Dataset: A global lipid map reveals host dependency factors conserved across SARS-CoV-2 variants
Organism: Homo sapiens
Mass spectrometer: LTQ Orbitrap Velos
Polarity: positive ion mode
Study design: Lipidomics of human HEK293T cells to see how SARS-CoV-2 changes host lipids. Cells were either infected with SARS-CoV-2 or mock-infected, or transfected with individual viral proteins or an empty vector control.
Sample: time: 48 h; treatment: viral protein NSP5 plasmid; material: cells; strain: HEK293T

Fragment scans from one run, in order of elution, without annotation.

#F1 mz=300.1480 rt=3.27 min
88.074, 14;
95.109, 10;
112.139, 16;
183.134, 13;
202.259, 15;
232.279, 12;
238.277, 10;
240.243, 18;
256.309, 13;
282.327, 100

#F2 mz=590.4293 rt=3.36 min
291.297, 3;
518.069, 4;
532.467, 3;
541.015, 5;
541.919, 3;
546.802, 47;
547.566, 13;
572.595, 8;
573.430, 100;
574.575, 2

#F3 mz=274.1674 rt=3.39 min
130.085, 6;
147.088, 5;
172.087, 100;
197.037, 9;
212.222, 18;
213.272, 88;
254.280, 30;
256.996, 4

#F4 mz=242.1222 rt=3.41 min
95.040, 1;
106.066, 3;
116.013, 1;
168.887, 2;
199.790, 1;
207.141, 3;
214.088, 1;
224.165, 2;
225.150, 2;
242.122, 100

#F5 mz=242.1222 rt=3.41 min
81.001, 8;
86.885, 7;
142.181, 4;
146.103, 2;
154.958, 4;
179.209, 6;
223.213, 7;
224.193, 66;
225.236, 100

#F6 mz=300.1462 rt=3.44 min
123.022, 12;
171.026, 16;
212.235, 18;
213.128, 10;
225.190, 10;
241.267, 25;
254.233, 24;
268.300, 39;
272.203, 21;
283.235, 100

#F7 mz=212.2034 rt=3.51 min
67.993, 15;
122.074, 19;
142.177, 16;
176.167, 11;
177.164, 4;
179.194, 100;
183.120, 6;
195.243, 57

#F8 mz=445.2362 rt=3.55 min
303.148, 9;
329.134, 7;
341.087, 11;
362.914, 15;
369.314, 4;
387.057, 4;
388.184, 7;
409.428, 4;
422.000, 5;
428.987, 100

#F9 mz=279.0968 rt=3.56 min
129.064, 7;
133.142, 19;
149.044, 34;
153.075, 12;
177.222, 25;
195.216, 100;
197.032, 11;
205.178, 39;
235.289, 21;
261.303, 34

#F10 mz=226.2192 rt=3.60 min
124.162, 13;
142.103, 23;
150.176, 12;
166.144, 35;
169.151, 25;
170.094, 18;
184.192, 23;
192.240, 23;
198.191, 11;
208.210, 100

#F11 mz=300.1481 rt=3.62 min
99.111, 28;
101.007, 5;
143.133, 4;
154.109, 10;
190.196, 6;
207.193, 18;
256.226, 10;
260.140, 17;
282.282, 100;
283.259, 42

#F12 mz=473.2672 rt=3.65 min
102.132, 11;
266.289, 11;
391.412, 9;
399.224, 13;
413.261, 22;
415.248, 51;
423.168, 9;
455.300, 50;
456.358, 100;
461.991, 19

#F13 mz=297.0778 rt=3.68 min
100.078, 76;
169.099, 2;
185.127, 3;
236.204, 100;
238.099, 3;
279.288, 18;
280.303, 5

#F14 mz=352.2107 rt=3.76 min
88.124, 45;
219.085, 15;
265.083, 60;
267.238, 20;
270.901, 18;
277.092, 20;
308.372, 17;
324.326, 18;
334.327, 16;
335.175, 100

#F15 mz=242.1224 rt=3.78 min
58.058, 23;
100.077, 6;
120.079, 17;
163.046, 12;
166.006, 14;
182.977, 7;
189.113, 9;
196.239, 15;
201.076, 10;
225.152, 100

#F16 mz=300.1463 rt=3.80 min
198.206, 9;
231.182, 16;
254.278, 9;
263.268, 20;
264.166, 12;
268.311, 27;
273.297, 25;
281.265, 34;
282.294, 79;
283.286, 100

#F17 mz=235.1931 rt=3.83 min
89.103, 15;
113.089, 2;
118.110, 9;
128.992, 2;
133.137, 37;
151.146, 100;
179.183, 3;
217.195, 20;
218.250, 6

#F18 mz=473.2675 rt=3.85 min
146.963, 21;
213.018, 21;
325.193, 16;
357.268, 14;
367.037, 14;
391.181, 63;
391.787, 16;
415.268, 100;
432.464, 27;
455.023, 46

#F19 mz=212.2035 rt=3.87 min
100.038, 48;
122.046, 14;
136.165, 44;
153.198, 83;
170.194, 20;
177.113, 23;
180.196, 11;
194.134, 100

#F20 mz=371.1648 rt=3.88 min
111.022, 24;
129.108, 41;
147.106, 64;
241.174, 56;
259.223, 100;
268.257, 50;
311.230, 17;
327.397, 22;
353.373, 26;
355.147, 26

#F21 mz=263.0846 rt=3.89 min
99.996, 2;
104.993, 35;
134.861, 1;
263.082, 100

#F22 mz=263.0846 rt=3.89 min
97.093, 31;
104.944, 100;
117.040, 10;
123.114, 43;
147.147, 20;
169.148, 39;
177.214, 19;
181.151, 16;
227.838, 34;
245.178, 78

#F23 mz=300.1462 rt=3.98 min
122.895, 1;
135.844, 1;
227.947, 1;
300.146, 100

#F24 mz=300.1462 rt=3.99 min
130.117, 8;
178.140, 11;
198.955, 10;
212.131, 7;
240.189, 8;
247.189, 8;
264.182, 8;
281.335, 19;
282.244, 31;
283.235, 100

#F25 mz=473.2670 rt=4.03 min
256.287, 22;
332.168, 27;
391.263, 100;
415.351, 84;
424.179, 85;
425.086, 36;
432.246, 33;
438.405, 34;
455.414, 47;
456.435, 46

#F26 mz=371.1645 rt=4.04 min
111.072, 26;
129.062, 71;
147.185, 60;
177.230, 25;
241.027, 32;
259.267, 100;
311.364, 46;
352.338, 55;
353.338, 30;
355.196, 33

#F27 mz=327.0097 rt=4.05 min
116.109, 11;
132.986, 12;
174.888, 9;
185.141, 16;
250.178, 10;
251.022, 100;
253.290, 22;
267.308, 17;
309.281, 15;
310.374, 9

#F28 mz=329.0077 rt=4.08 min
75.105, 21;
117.117, 43;
177.030, 22;
219.239, 22;
247.116, 23;
251.039, 55;
253.078, 87;
255.274, 30;
268.305, 100;
311.297, 53

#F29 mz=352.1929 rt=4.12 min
117.921, 13;
211.178, 10;
217.217, 13;
219.279, 19;
236.117, 21;
270.976, 17;
281.779, 25;
291.283, 35;
310.807, 19;
334.302, 100

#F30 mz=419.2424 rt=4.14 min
155.085, 40;
275.057, 74;
293.360, 57;
337.061, 63;
345.268, 29;
361.141, 22;
366.452, 21;
377.365, 23;
401.150, 100;
402.280, 55

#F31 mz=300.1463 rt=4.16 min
107.929, 1;
124.096, 1;
158.983, 1;
168.187, 1;
203.174, 1;
244.107, 1;
277.052, 1;
300.146, 100

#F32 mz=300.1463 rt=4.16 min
117.116, 29;
145.148, 53;
189.157, 52;
200.135, 39;
223.115, 56;
225.201, 100;
238.249, 100;
268.231, 40;
281.255, 53;
282.276, 91

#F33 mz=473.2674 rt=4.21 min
281.207, 38;
328.386, 32;
389.095, 36;
391.154, 56;
413.203, 97;
415.093, 100;
429.405, 32;
432.183, 85;
445.236, 28;
456.448, 46

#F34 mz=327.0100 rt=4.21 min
98.985, 27;
116.053, 100;
123.043, 5;
128.955, 6;
133.171, 5;
268.878, 6;
327.012, 26

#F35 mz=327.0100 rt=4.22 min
89.031, 14;
99.081, 9;
127.057, 11;
175.163, 18;
239.240, 18;
250.979, 100;
268.936, 21;
281.258, 12;
299.352, 8;
308.145, 17

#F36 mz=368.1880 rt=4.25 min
110.111, 7;
241.255, 9;
280.333, 9;
281.116, 19;
294.178, 12;
309.326, 100;
327.161, 8;
349.755, 10;
350.398, 15;
351.329, 13

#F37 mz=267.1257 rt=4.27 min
107.098, 11;
121.038, 6;
169.040, 13;
189.104, 11;
191.176, 7;
211.214, 8;
219.213, 10;
225.215, 8;
239.154, 27;
249.276, 100

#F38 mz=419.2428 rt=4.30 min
149.079, 28;
265.280, 58;
275.100, 100;
293.136, 51;
300.141, 33;
317.288, 20;
326.758, 51;
337.167, 25;
378.324, 39;
410.785, 26

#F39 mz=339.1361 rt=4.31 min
123.130, 8;
149.078, 8;
167.210, 8;
249.202, 12;
281.126, 24;
293.259, 26;
311.281, 11;
319.707, 9;
321.326, 100;
322.316, 41

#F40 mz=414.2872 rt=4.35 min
236.192, 6;
298.335, 6;
334.358, 9;
347.058, 6;
354.933, 7;
356.368, 16;
357.350, 21;
396.211, 16;
397.323, 100;
398.032, 5

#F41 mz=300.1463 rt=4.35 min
133.934, 1;
154.983, 1;
159.807, 1;
213.138, 1;
227.783, 1;
243.887, 1;
268.266, 1;
269.124, 1;
282.204, 1;
300.146, 100

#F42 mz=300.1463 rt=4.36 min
157.058, 21;
194.166, 28;
201.204, 28;
226.259, 31;
237.267, 21;
238.231, 100;
254.190, 67;
268.250, 34;
269.203, 23;
282.213, 36

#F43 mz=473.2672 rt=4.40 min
186.051, 51;
237.214, 72;
312.077, 42;
357.298, 100;
383.372, 58;
391.070, 65;
412.103, 41;
415.371, 54;
455.555, 97;
456.432, 82

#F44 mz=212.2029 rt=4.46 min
114.085, 16;
152.195, 100;
179.208, 38;
180.227, 37;
194.007, 85

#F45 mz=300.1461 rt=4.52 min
102.902, 1;
148.929, 1;
284.223, 1;
300.146, 100

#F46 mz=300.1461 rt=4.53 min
172.182, 38;
238.208, 26;
240.258, 24;
242.248, 28;
256.284, 34;
263.102, 36;
265.207, 12;
281.244, 23;
282.352, 100;
283.320, 70

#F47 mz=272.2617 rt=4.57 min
85.016, 12;
97.018, 13;
104.102, 52;
109.122, 20;
154.906, 20;
165.169, 26;
213.236, 19;
245.303, 36;
254.203, 100;
255.317, 24

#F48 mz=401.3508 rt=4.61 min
269.708, 9;
271.299, 8;
299.218, 12;
319.121, 7;
340.276, 14;
341.316, 17;
343.327, 100;
344.383, 21;
359.344, 8;
392.807, 26

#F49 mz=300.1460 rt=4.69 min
99.987, 1;
120.024, 1;
191.218, 1;
220.144, 1;
235.272, 1;
266.303, 1;
268.265, 1;
281.769, 1;
300.146, 100

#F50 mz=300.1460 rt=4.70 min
111.131, 12;
142.098, 8;
154.078, 12;
173.041, 11;
191.219, 9;
229.179, 17;
243.291, 39;
254.210, 3;
268.319, 44;
283.230, 100

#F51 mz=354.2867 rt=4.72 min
103.044, 100;
175.035, 34;
336.391, 6;
337.322, 13

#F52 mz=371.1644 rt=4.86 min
129.105, 100;
147.059, 51;
227.184, 38;
228.227, 33;
241.285, 32;
259.257, 89;
268.293, 36;
325.403, 28;
353.338, 53;
354.359, 52

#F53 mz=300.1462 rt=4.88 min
110.971, 1;
115.864, 1;
118.119, 1;
146.964, 1;
198.943, 1;
202.026, 1;
214.191, 1;
238.908, 1;
291.202, 1;
300.146, 100

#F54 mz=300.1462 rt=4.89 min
90.089, 19;
196.083, 11;
197.172, 16;
238.298, 66;
239.199, 10;
240.257, 13;
258.091, 11;
268.225, 64;
282.311, 60;
283.205, 100

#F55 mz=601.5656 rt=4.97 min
240.203, 18;
301.317, 100;
362.098, 10;
519.044, 10;
525.213, 11;
541.264, 8;
551.027, 10;
557.098, 8;
583.357, 8;
584.465, 41

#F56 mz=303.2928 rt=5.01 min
220.971, 3;
240.233, 16;
241.237, 32;
242.240, 100;
303.292, 43

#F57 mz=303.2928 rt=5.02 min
240.265, 24;
241.278, 87;
242.272, 100

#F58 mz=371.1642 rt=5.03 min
111.043, 19;
129.072, 23;
147.057, 39;
241.145, 20;
259.170, 100;
268.227, 26;
283.275, 22;
311.300, 85;
323.958, 19;
354.411, 34

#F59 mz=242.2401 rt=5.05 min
241.206, 2;
241.216, 2;
241.237, 100;
242.087, 2;
242.122, 16;
242.173, 1;
242.240, 39

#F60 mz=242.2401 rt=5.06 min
139.107, 7;
158.193, 36;
184.157, 11;
198.178, 8;
199.067, 4;
201.052, 7;
206.167, 3;
207.236, 10;
224.204, 42;
225.161, 100
